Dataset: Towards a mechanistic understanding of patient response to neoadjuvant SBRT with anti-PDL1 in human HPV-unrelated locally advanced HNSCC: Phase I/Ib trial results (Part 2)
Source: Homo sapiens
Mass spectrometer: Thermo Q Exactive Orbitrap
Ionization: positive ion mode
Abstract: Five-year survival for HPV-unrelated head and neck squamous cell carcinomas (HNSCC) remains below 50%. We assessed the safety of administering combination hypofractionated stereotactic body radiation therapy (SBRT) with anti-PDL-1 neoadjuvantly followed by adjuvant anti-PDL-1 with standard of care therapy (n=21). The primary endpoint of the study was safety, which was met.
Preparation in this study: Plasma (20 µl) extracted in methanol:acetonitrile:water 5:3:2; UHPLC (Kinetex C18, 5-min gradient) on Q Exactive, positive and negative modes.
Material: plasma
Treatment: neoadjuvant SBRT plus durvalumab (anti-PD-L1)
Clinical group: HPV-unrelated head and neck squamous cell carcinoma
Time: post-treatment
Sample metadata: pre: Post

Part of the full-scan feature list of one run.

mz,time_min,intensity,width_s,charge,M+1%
466.315,1.94,3.9e4,1,-,-
800.672,1.94,3.9e4,2,-,-
239.117,1.94,4.4e5,2,1,16
810.600,1.94,4.0e5,5,1,62
536.269,1.94,3.3e5,1,-,-
158.998,1.94,3.2e5,5,-,-
731.605,1.94,2.2e5,5,1,50
813.683,1.94,2.0e5,5,-,-
811.667,1.94,1.9e5,5,1,57
155.107,1.94,1.7e5,2,-,-
310.154,1.94,1.4e5,2,2,29
785.651,1.94,1.3e5,9,-,-
137.096,1.94,1.2e5,2,-,-
729.590,1.94,1.2e5,4,-,-
160.996,1.94,1.2e5,5,-,-
347.221,1.94,1.1e5,2,-,-
466.264,1.94,9.5e4,1,-,-
834.600,1.94,9.3e4,5,-,-
347.206,1.94,8.5e4,2,-,-
759.635,1.94,8.5e4,8,-,-
734.568,1.94,8.5e4,4,1,72
131.962,1.94,8.4e4,5,-,-
541.225,1.94,8.0e4,1,-,-
690.562,1.94,7.8e4,3,-,-
558.291,1.94,6.9e4,1,-,-
214.253,1.94,6.8e4,2,-,-
702.562,1.94,6.6e4,7,-,-
198.149,1.94,6.3e4,2,-,-
211.132,1.94,6.0e4,3,-,-
133.960,1.94,5.0e4,3,-,-
717.590,1.94,4.8e4,3,-,-
836.613,1.94,4.4e4,3,-,-
584.277,1.94,4.1e4,2,-,-
676.546,1.94,4.0e4,5,-,-
768.588,1.94,3.9e4,6,-,-
392.227,1.94,3.8e4,1,-,-
306.152,1.94,3.8e4,2,-,-
133.063,1.94,3.2e4,4,-,-
186.009,1.94,3.1e4,2,-,-
394.295,1.95,7.1e4,1,-,-
478.330,1.95,6.0e4,5,-,-
269.258,1.95,4.2e5,2,1,16
962.555,1.95,4.3e4,1,-,-
914.559,1.96,1.6e5,1,1,41
76.039,1.96,1.3e5,3,-,-
111.044,1.96,1.0e5,1,-,-
475.147,1.96,9.2e4,1,-,-
258.590,1.96,8.5e4,1,-,-
302.305,1.96,8.2e4,2,-,-
936.542,1.96,7.1e4,1,-,-
940.574,1.96,7.0e4,2,-,-
476.145,1.96,6.8e4,1,-,-
256.190,1.96,6.7e4,2,-,-
457.183,1.96,6.4e4,1,-,-
425.235,1.96,2.3e4,1,-,-
275.185,1.98,3.7e5,1,1,15
257.174,1.98,3.1e5,2,1,19
343.295,1.98,2.6e5,1,1,17
86.096,1.98,9.2e4,3,-,-
129.091,1.98,9.0e4,2,-,-
275.148,1.98,8.0e4,2,-,-
297.167,1.98,7.1e4,1,-,-
214.180,1.98,7.0e4,2,-,-
292.175,1.98,6.2e4,1,-,-
772.584,1.98,3.8e4,8,-,-
102.074,1.98,3.3e4,2,-,-
130.522,1.98,3.3e4,2,-,-
338.342,1.98,2.5e4,3,-,-
768.553,1.98,1.8e4,5,-,-
107.070,1.98,1.8e4,3,-,-
408.247,1.98,1.6e4,3,-,-
113.071,1.98,1.5e4,4,-,-
766.538,1.98,1.5e4,4,-,-
228.268,1.98,1.3e4,2,-,-
594.311,1.98,1.5e5,1,-,-
372.310,1.98,9.5e4,1,-,-
500.086,1.98,7.8e4,2,1,26
422.326,1.98,7.4e4,1,-,-
599.267,1.98,7.3e4,1,-,-
510.355,1.98,6.4e4,3,-,-
193.122,1.98,4.9e4,2,-,-
213.196,1.98,3.6e4,2,-,-
209.153,1.98,3.2e4,1,-,-
268.263,1.98,2.6e4,2,-,-
538.350,1.98,2.5e4,2,-,-
485.057,1.98,2.2e4,3,-,-
141.994,1.98,2.0e4,4,-,-
169.122,1.98,1.8e4,2,-,-
307.028,1.99,1.8e5,2,1,13
423.288,1.99,3.4e4,1,-,-
483.060,1.99,3.0e4,3,-,-
757.621,1.99,2.4e4,5,-,-
145.040,1.99,1.1e4,4,-,-
304.299,1.99,2.9e5,2,1,19
227.164,1.99,3.3e4,2,-,-
809.652,1.99,2.1e4,4,-,-
547.274,2.00,3.9e5,2,1,28
569.256,2.00,3.4e5,1,1,29
480.344,2.00,2.4e5,2,1,26
398.326,2.00,2.0e5,1,1,25
156.138,2.00,1.5e5,1,-,-
494.295,2.00,1.4e5,1,-,-
524.370,2.00,1.1e5,2,-,-
258.279,2.00,7.7e4,2,-,-
499.250,2.00,6.7e4,1,-,-
352.291,2.00,3.0e4,2,-,-
837.617,2.00,2.1e4,2,-,-
746.603,2.00,2.1e4,4,-,-
769.592,2.00,1.9e4,3,-,-
720.589,2.00,1.7e4,3,-,-
327.216,2.00,1.4e4,3,-,-
770.567,2.00,1.3e4,5,-,-
730.537,2.00,1.3e4,4,-,-
331.247,2.00,3.2e5,2,1,22
295.226,2.00,2.1e5,2,1,17
319.226,2.00,9.4e4,1,-,-
353.230,2.00,9.1e4,1,-,-
403.232,2.00,6.0e4,1,-,-
256.299,2.00,5.2e4,2,-,-
301.216,2.00,4.9e4,1,-,-
360.253,2.00,4.1e4,1,-,-
348.274,2.00,2.7e4,2,-,-
99.080,2.00,2.6e4,2,-,-
277.216,2.00,2.4e4,2,-,-
794.604,2.00,2.3e4,5,-,-
733.612,2.00,2.3e4,4,-,-
148.987,2.00,2.1e4,2,-,-
246.152,2.00,1.9e4,1,-,-
770.604,2.00,1.8e4,4,-,-
796.620,2.00,1.8e4,1,-,-
133.960,2.00,1.5e4,4,-,-
774.598,2.00,1.3e4,4,-,-
199.169,2.00,1.3e4,1,-,-
724.527,2.00,1.0e4,6,-,-
424.341,2.01,1.8e5,1,1,25
420.258,2.01,4.0e4,1,-,-
485.214,2.01,1.2e4,2,-,-
429.248,2.02,2.1e5,2,1,29
492.316,2.02,1.2e5,1,1,33
622.343,2.03,3.5e5,1,1,31
228.196,2.03,2.7e5,2,1,13
627.298,2.03,1.9e5,1,1,31
548.370,2.03,8.4e4,3,1,32
587.306,2.03,6.3e4,1,-,-
484.092,2.03,2.6e4,2,-,-
250.177,2.03,2.2e4,2,-,-
486.089,2.03,1.8e4,1,-,-
136.022,2.03,1.8e4,3,-,-
529.114,2.03,1.5e4,1,-,-
211.169,2.03,1.1e4,2,-,-
764.522,2.03,7.7e3,2,-,-
193.158,2.03,6.7e3,1,-,-
597.287,2.04,3.9e5,2,1,32
575.305,2.04,2.4e5,2,1,34
231.101,2.04,1.8e5,2,1,12
400.341,2.04,1.2e5,2,-,-
369.074,2.04,4.0e4,2,-,-
370.071,2.04,3.0e4,2,-,-
356.031,2.04,1.8e4,2,-,-
69.070,2.04,1.2e4,3,-,-
167.085,2.05,3.1e5,2,1,11
185.096,2.05,1.7e5,2,-,-
332.331,2.05,8.6e4,2,1,25
750.389,2.05,3.2e4,2,-,-
828.550,2.05,2.7e4,3,1,57
275.065,2.05,2.3e4,2,-,-
506.360,2.05,1.8e4,3,-,-
378.240,2.05,1.7e4,2,-,-
145.022,2.05,1.1e4,3,-,-
745.592,2.05,9.5e3,4,-,-
172.956,2.05,7.1e3,4,-,-
751.545,2.05,6.0e3,5,-,-
426.357,2.05,4.2e5,1,1,26
279.093,2.05,1.9e5,2,-,-
780.551,2.05,1.1e5,3,-,-
725.556,2.05,3.5e4,2,-,-
832.583,2.05,3.0e4,3,1,53
283.237,2.05,2.6e4,2,-,-
744.553,2.05,1.8e4,3,-,-
830.564,2.05,1.3e4,5,-,-
773.652,2.05,1.3e4,2,-,-
794.566,2.05,1.2e4,2,-,-
769.558,2.05,1.2e4,7,-,-
795.608,2.05,1.2e4,4,-,-
540.365,2.05,9.7e3,2,-,-
767.575,2.05,9.3e3,4,-,-
184.069,2.05,9.3e3,4,-,-
797.622,2.05,7.8e3,4,-,-
807.631,2.05,6.1e3,3,-,-
100.112,2.05,6.0e3,3,-,-
615.337,2.07,3.5e4,2,1,31
305.222,2.07,2.4e4,2,-,-
170.154,2.07,1.4e4,2,-,-
332.251,2.07,9.5e3,2,-,-
112.021,2.07,9.5e3,4,-,-
450.320,2.07,6.2e3,2,-,-
650.374,2.08,1.8e5,2,1,35
655.329,2.08,1.4e5,2,1,38
778.421,2.08,5.0e4,2,-,-
633.347,2.08,2.7e4,2,-,-
326.378,2.08,1.6e4,2,-,-
773.588,2.08,1.5e4,8,-,-
822.492,2.08,1.5e4,6,-,-
868.490,2.08,1.2e4,5,-,-
726.560,2.08,1.0e4,5,-,-
750.541,2.08,9.7e3,7,-,-
846.504,2.08,9.1e3,15,-,-
748.525,2.08,7.6e3,4,-,-
390.212,2.09,2.6e5,1,1,15
373.185,2.09,1.3e5,1,1,20
395.167,2.09,1.1e5,1,-,-
225.196,2.09,6.9e4,2,-,-
820.491,2.09,2.9e4,4,-,-
284.331,2.09,2.8e4,4,-,-
194.154,2.09,1.8e4,2,-,-
796.582,2.09,1.3e4,2,-,-
241.227,2.09,1.3e4,2,-,-
217.104,2.09,1.2e4,2,-,-
341.360,2.09,9.8e3,4,-,-
795.573,2.09,6.9e3,4,-,-
745.557,2.09,5.7e3,4,-,-
371.326,2.09,3.3e4,2,-,-
158.154,2.10,2.7e5,2,1,11
209.153,2.10,1.1e5,2,1,12
111.522,2.10,6.4e3,10,-,-
299.182,2.10,5.7e3,2,-,-
783.067,2.10,4.3e3,4,-,-
119.085,2.11,1.7e4,2,-,-
281.138,2.11,1.2e4,2,-,-
415.211,2.12,2.6e5,2,1,26
432.237,2.12,1.5e5,2,1,28
437.193,2.12,7.6e4,2,1,27
460.269,2.12,3.0e4,2,-,-
340.357,2.12,2.8e4,4,-,-
453.166,2.12,2.1e4,1,-,-
135.080,2.12,1.4e4,2,-,-
821.494,2.12,1.2e4,12,-,-
299.148,2.12,6.8e3,2,-,-
869.491,2.12,5.3e3,2,-,-
113.017,2.12,3.1e3,3,-,-
683.360,2.12,7.6e4,2,-,-
811.407,2.12,2.1e4,2,-,-
366.372,2.12,2.1e4,5,1,34
172.169,2.12,9.4e3,2,-,-
105.042,2.13,1.5e5,7,-,-
111.520,2.13,3.7e4,2,-,-
300.289,2.13,1.4e4,2,-,-
197.165,2.14,3.9e5,2,1,9
119.085,2.14,8.9e3,3,-,-
184.170,2.15,1.7e4,2,-,-
212.201,2.16,1.0e5,2,-,-
428.372,2.16,8.1e3,3,-,-
360.362,2.16,7.2e3,4,-,-
446.274,2.17,1.5e5,2,1,23
439.172,2.17,4.9e4,2,-,-
144.930,2.17,9.3e3,2,-,-
872.522,2.17,5.6e3,8,-,-
511.358,2.17,5.0e3,6,-,-
307.187,2.18,1.5e4,2,-,-
145.031,2.18,9.8e3,10,-,-
122.096,2.18,6.1e3,2,-,-
144.943,2.18,1.3e4,3,-,-
327.214,2.18,8.4e3,5,-,-
848.520,2.20,7.2e3,6,-,-
145.023,2.20,1.6e4,3,-,-
144.933,2.20,1.5e4,7,-,-
145.032,2.20,1.2e4,11,-,-
844.489,2.20,1.1e4,7,-,-
822.501,2.20,9.4e3,7,-,-
81.045,2.21,1.4e5,2,-,-
113.071,2.21,1.0e5,2,-,-
95.060,2.21,3.5e4,2,-,-
125.071,2.21,1.1e4,6,-,-
281.164,2.21,4.9e4,2,-,-
146.832,2.21,9.1e3,2,-,-
726.559,2.21,8.6e3,3,-,-
429.372,2.21,7.9e3,6,-,-
824.503,2.21,6.9e3,10,-,-
146.930,2.21,6.9e3,4,-,-
143.974,2.21,6.7e3,4,-,-
146.939,2.21,6.1e3,4,-,-
106.950,2.21,5.2e3,4,-,-
609.287,2.22,1.6e5,2,-,-
604.332,2.22,1.1e5,2,-,-
171.943,2.22,3.7e4,13,-,-
173.941,2.22,2.0e4,8,-,-
145.040,2.22,9.1e3,10,-,-
430.379,2.23,8.6e3,4,-,-
81.045,2.23,8.7e4,2,-,-
113.071,2.23,6.2e4,2,-,-
474.305,2.25,3.6e5,2,1,28
467.203,2.25,1.4e5,2,-,-
129.958,2.25,1.8e4,9,-,-
144.934,2.25,1.4e4,12,-,-
131.956,2.25,8.9e3,11,-,-
253.227,2.25,2.0e4,3,-,-
144.941,2.25,1.1e4,4,-,-
82.945,2.29,2.3e4,6,-,-
104.107,2.29,1.3e4,7,-,-
148.981,2.29,1.2e4,11,-,-
75.100,2.29,8.7e3,6,-,-
365.135,2.29,7.3e3,2,-,-
132.055,2.29,6.1e3,3,-,-
217.104,2.29,5.8e3,3,-,-
637.318,2.31,3.0e5,2,1,40
632.363,2.31,1.5e5,2,1,41
81.045,2.31,7.4e4,2,-,-
113.071,2.31,4.4e4,2,-,-
660.394,2.31,5.5e4,1,-,-
123.964,2.31,3.5e4,19,-,-
69.045,2.31,2.9e4,13,-,-
145.029,2.31,1.9e4,3,-,-
526.292,2.31,1.7e4,3,-,-
144.837,2.31,1.4e4,6,-,-
104.952,2.31,1.1e4,3,-,-
799.666,2.31,1.0e4,5,-,-
146.833,2.31,8.9e3,6,-,-
65.019,2.31,7.3e3,11,-,-
802.534,2.31,6.8e3,15,-,-
795.607,2.31,6.2e3,4,-,-
145.033,2.33,1.3e4,3,-,-
90.977,2.33,4.0e4,20,-,-
253.227,2.33,2.3e4,3,-,-
129.958,2.33,1.6e4,3,-,-
184.073,2.33,1.3e4,5,-,-
144.924,2.33,1.2e4,3,-,-
794.567,2.33,1.2e4,3,-,-
145.022,2.33,1.2e4,11,-,-
772.584,2.33,1.1e4,6,-,-
510.355,2.33,9.3e3,3,-,-
844.490,2.33,8.2e3,4,-,-
132.531,2.33,8.2e3,8,-,-
756.550,2.33,6.0e3,6,-,-
497.342,2.33,5.2e3,4,-,-
107.967,2.36,4.9e3,7,-,-
830.563,2.36,9.7e3,3,-,-
111.522,2.36,4.8e3,4,-,-
106.950,2.36,4.1e3,7,-,-
216.981,2.37,4.0e3,3,-,-
81.045,2.38,9.5e4,3,-,-
113.071,2.38,6.6e4,3,-,-
179.093,2.38,2.4e4,4,-,-
793.557,2.38,5.5e3,3,-,-
219.872,2.38,5.1e3,8,-,-
76.039,2.38,3.7e3,3,-,-
140.082,2.39,7.7e4,4,-,-
524.274,2.40,7.9e3,4,-,-
118.122,2.40,3.6e3,3,-,-
502.292,2.41,2.1e4,5,1,30
84.057,2.41,1.4e4,11,-,-
71.060,2.41,1.2e4,4,-,-
665.350,2.41,1.6e5,2,1,36
660.395,2.41,8.2e4,2,1,36
352.357,2.43,1.6e4,4,-,-
100.112,2.43,8.1e3,7,-,-
821.492,2.43,7.1e3,4,-,-
835.664,2.43,5.9e3,16,-,-
186.009,2.43,5.3e3,4,-,-
807.067,2.43,4.0e3,14,-,-
631.803,2.43,3.7e3,22,-,-
782.568,2.43,2.1e5,15,1,47
784.584,2.43,1.3e5,23,-,-
780.551,2.43,1.1e5,15,-,-
810.600,2.43,9.3e4,30,1,58
80.948,2.43,8.9e4,17,-,-
761.588,2.43,7.8e4,30,1,26
804.551,2.43,4.1e4,3,1,57
524.370,2.43,3.1e4,13,1,36
82.945,2.43,3.0e4,5,-,-
834.599,2.43,2.7e4,14,-,-
832.582,2.43,2.3e4,17,-,-
104.959,2.43,2.3e4,4,-,-
327.250,2.43,1.9e4,2,-,-
496.339,2.43,1.8e4,15,-,-
132.003,2.43,1.7e4,21,-,-
123.971,2.43,1.4e4,28,-,-
830.564,2.43,1.3e4,2,-,-
759.633,2.43,1.3e4,2,-,-
236.998,2.43,1.2e4,4,-,-
836.613,2.43,1.1e4,3,1,58
786.655,2.43,1.0e4,2,-,-
129.958,2.43,9.9e3,2,-,-
122.096,2.43,9.9e3,3,-,-
144.935,2.43,8.8e3,6,-,-
332.330,2.43,8.5e3,3,-,-
796.616,2.43,7.7e3,3,1,44
770.565,2.43,7.5e3,4,-,-
96.922,2.43,6.7e3,5,-,-
138.906,2.43,6.4e3,7,-,-
130.159,2.43,5.8e3,6,-,-
766.534,2.43,5.6e3,3,-,-
833.649,2.43,5.3e3,17,-,-
820.523,2.43,4.8e3,4,-,-
795.067,2.43,4.7e3,22,-,-
862.509,2.43,4.4e3,14,-,-
128.107,2.43,3.8e3,15,-,-
104.952,2.43,3.7e3,3,-,-
103.095,2.43,3.3e3,6,-,-
493.276,2.44,1.4e4,2,-,-
488.322,2.44,1.2e4,1,-,-
